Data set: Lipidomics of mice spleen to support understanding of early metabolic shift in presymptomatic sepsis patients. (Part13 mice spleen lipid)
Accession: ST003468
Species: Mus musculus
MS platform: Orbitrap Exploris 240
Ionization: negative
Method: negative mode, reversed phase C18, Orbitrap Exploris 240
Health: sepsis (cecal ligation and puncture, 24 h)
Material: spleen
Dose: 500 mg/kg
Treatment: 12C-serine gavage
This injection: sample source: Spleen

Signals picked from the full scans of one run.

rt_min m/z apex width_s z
9.84 1056.043 2.1e5 9 1
9.85 880.606 7.0e5 12 1
9.85 963.119 3.8e5 9 1
9.85 1037.119 2.5e5 10 1
9.85 982.043 2.1e5 8 1
9.85 816.555 1.8e5 9 1
9.85 992.073 1.5e5 9 1
9.85 977.152 1.3e5 9 1
9.86 1058.042 2.3e5 9 1
9.86 986.043 1.6e5 9 1
9.88 690.508 4.5e5 10 1
9.88 1048.012 3.6e5 9 1
9.88 1046.013 2.5e5 9 1
9.89 1071.167 1.9e5 9 1
9.89 966.113 1.8e5 13 1
9.89 737.532 1.3e5 14 1
9.89 223.840 1.1e5 74 -
9.89 1139.154 9.6e4 10 1
9.91 793.554 3.2e5 21 -
9.91 1074.165 1.1e5 10 1
9.93 968.104 1.0e5 10 1
9.93 853.644 9.6e4 11 -
9.94 736.528 2.6e5 13 -
9.95 207.837 4.5e5 71 -
9.96 205.840 4.4e5 57 -
10.00 257.819 2.2e5 54 -
10.01 255.822 2.2e5 54 -
10.01 299.866 9.8e4 36 -
10.03 748.528 5.6e5 11 1
10.03 1097.198 9.5e4 11 -
10.08 221.842 5.4e5 73 -
10.08 1021.184 1.9e5 11 1
10.08 1019.181 1.3e5 11 1
10.09 766.539 2.2e5 11 1
10.11 743.139 1.4e5 12 1
10.11 983.205 1.1e5 13 1
10.12 724.528 3.0e5 11 1
10.12 261.892 2.6e5 72 -
10.12 595.100 1.4e5 9 1
10.12 608.526 1.2e5 9 1
10.13 772.594 2.0e5 9 1
10.13 1029.194 1.3e5 6 3
10.14 803.105 2.2e5 9 1
10.14 966.565 1.9e5 13 -
10.15 893.155 7.3e5 10 1
10.15 875.144 5.3e5 9 1
10.15 820.562 2.4e5 11 1
10.15 1079.188 2.2e5 9 1
10.15 1073.095 1.6e5 11 -
10.15 1037.118 1.3e5 10 1
10.15 888.550 1.1e5 12 1
10.16 1102.087 1.8e5 9 1
10.16 1028.193 1.7e5 5 3
10.16 847.581 1.2e5 11 1
10.16 882.553 1.2e5 11 1
10.16 1096.524 1.1e5 12 1
10.16 1036.118 1.1e5 9 -
10.16 792.575 9.7e4 8 -
10.18 898.578 6.7e5 12 1
10.18 960.549 3.6e5 12 1
10.18 1007.165 3.2e5 11 1
10.18 1074.093 1.8e5 11 1
10.18 1030.191 1.6e5 7 1
10.18 1138.063 1.3e5 11 1
10.18 1001.172 1.2e5 9 1
10.18 1092.059 1.2e5 11 1
10.19 784.511 1.7e5 15 1
10.19 1072.094 1.6e5 11 -
10.19 219.892 1.3e5 40 -
10.19 967.569 1.1e5 11 -
10.20 1100.088 1.4e5 11 1
10.20 846.481 1.1e5 13 1
10.20 1127.168 9.7e4 9 1
10.21 341.049 2.7e5 74 -
10.22 857.610 3.5e5 16 1
10.24 221.889 1.3e5 46 -
10.25 856.606 5.9e5 18 -
10.25 229.921 2.3e5 76 -
10.25 263.889 1.8e5 73 -
10.25 209.834 1.7e5 43 -
10.26 1140.155 1.1e5 11 1
10.27 953.122 1.1e5 11 1
10.29 297.869 1.0e5 36 -
10.30 1198.029 1.2e5 9 1
10.33 774.544 1.2e5 17 -
10.34 378.918 1.1e5 41 -
10.34 321.904 9.3e4 40 -
10.35 303.939 1.2e5 36 -
10.36 918.052 1.3e5 5 1
10.36 220.814 9.6e4 39 -
10.37 818.569 1.3e5 10 1
10.37 508.876 1.2e5 40 -
10.37 434.872 1.0e5 67 -
10.38 736.528 4.9e5 11 1
10.38 917.185 4.7e5 7 1
10.38 979.155 1.5e5 7 1
10.40 926.080 5.1e5 6 1
10.40 988.045 4.0e5 6 1
10.40 936.110 3.6e5 7 1
10.40 922.078 3.4e5 6 1
10.40 986.047 3.3e5 5 1
10.40 996.081 3.0e5 6 1
10.40 932.105 2.5e5 9 1
10.40 977.156 2.2e5 8 -
10.40 1007.123 2.2e5 6 1
10.40 935.108 1.3e5 7 -
10.40 248.900 1.0e5 44 -
10.41 903.153 2.9e5 9 1
10.41 1006.124 2.1e5 7 -
10.42 971.202 1.1e5 6 -
10.42 1122.132 1.1e5 15 -
10.42 570.846 9.7e4 42 -
10.43 762.566 2.6e5 8 1
10.43 1129.112 2.1e5 6 -
10.43 978.157 1.7e5 7 -
10.43 1023.205 1.3e5 15 1
10.44 1085.128 3.3e5 7 1
10.44 727.107 2.0e5 8 -
10.44 461.116 1.8e5 8 1
10.44 934.106 1.5e5 7 -
10.44 1150.125 1.2e5 17 -
10.44 729.107 1.1e5 9 -
10.44 943.184 1.0e5 6 -
10.44 970.200 9.9e4 5 -
10.44 889.194 9.7e4 7 -
10.45 817.157 6.6e5 9 1
10.45 907.207 5.4e5 8 1
10.45 967.192 2.5e5 7 1
10.45 1141.085 1.8e5 18 -
10.45 789.612 1.8e5 10 -
10.45 507.120 1.0e5 5 -
10.45 896.156 9.6e4 5 -
10.46 912.468 2.4e5 10 -
10.46 789.144 1.8e5 7 1
10.46 1154.130 1.1e5 15 -
10.46 948.455 1.0e5 9 -
10.46 875.145 1.0e5 4 -
10.47 1026.449 3.2e5 12 -
10.47 880.520 2.9e5 12 -
10.47 1176.150 2.8e5 11 -
10.47 965.195 2.8e5 7 -
10.47 203.074 2.5e5 12 -
10.47 1147.198 2.4e5 12 1
10.47 911.462 2.1e5 11 -
10.47 1033.247 2.0e5 10 -
10.47 1141.228 1.6e5 14 1
10.47 966.489 1.6e5 12 -
10.47 1151.126 1.4e5 14 -
10.47 728.108 1.4e5 9 -
10.47 957.464 1.3e5 12 -
10.47 803.196 1.2e5 6 -
10.47 299.044 1.2e5 10 -
10.47 1183.128 1.2e5 14 -
10.47 876.147 1.1e5 9 -
10.47 1185.124 1.0e5 14 -
10.47 1059.231 9.7e4 12 -
10.48 1164.123 4.9e5 14 1
10.48 1145.198 2.7e5 12 -
10.48 1137.245 2.5e5 12 -
10.48 886.480 2.3e5 12 1
10.48 980.457 2.0e5 7 -
10.48 421.226 1.5e5 6 -
10.48 1132.121 1.2e5 16 -
10.48 1156.414 1.1e5 10 -
10.48 1158.147 1.1e5 15 1
10.48 1069.146 1.1e5 13 -
10.48 1193.155 9.5e4 10 -
10.49 241.056 5.4e5 9 -
10.49 1167.121 5.1e5 13 1
10.49 864.506 3.9e5 12 1
10.49 824.497 3.7e5 12 1
10.49 1032.470 3.4e5 12 1
10.49 970.501 2.1e5 11 1
10.49 1137.144 1.7e5 14 1
10.49 948.507 1.6e5 10 1
10.49 1070.218 1.6e5 13 1
10.49 900.519 1.1e5 10 -
10.49 970.440 1.1e5 12 -
10.50 902.513 7.2e5 12 1
10.50 203.087 5.9e5 10 -
10.50 850.500 3.0e5 10 1
10.50 1113.146 2.9e5 7 -
10.50 1140.083 1.8e5 21 -
10.50 1027.391 1.8e5 5 -
10.50 1153.129 1.8e5 14 -
10.50 1067.220 1.7e5 12 1
10.50 1060.233 1.5e5 9 -
10.50 1178.150 1.3e5 10 -
10.50 1095.443 1.2e5 13 -
10.50 227.494 1.1e5 12 -
10.50 1115.221 1.1e5 7 -
10.50 1081.171 1.0e5 12 -
10.52 1142.084 3.5e5 19 -
10.52 1138.242 2.4e5 13 -
10.52 1139.144 1.8e5 14 -
10.52 201.071 1.7e5 10 -
10.52 913.478 1.4e5 11 1
10.52 919.497 1.2e5 11 -
10.52 1133.123 1.2e5 15 -
10.52 1043.173 1.2e5 10 -
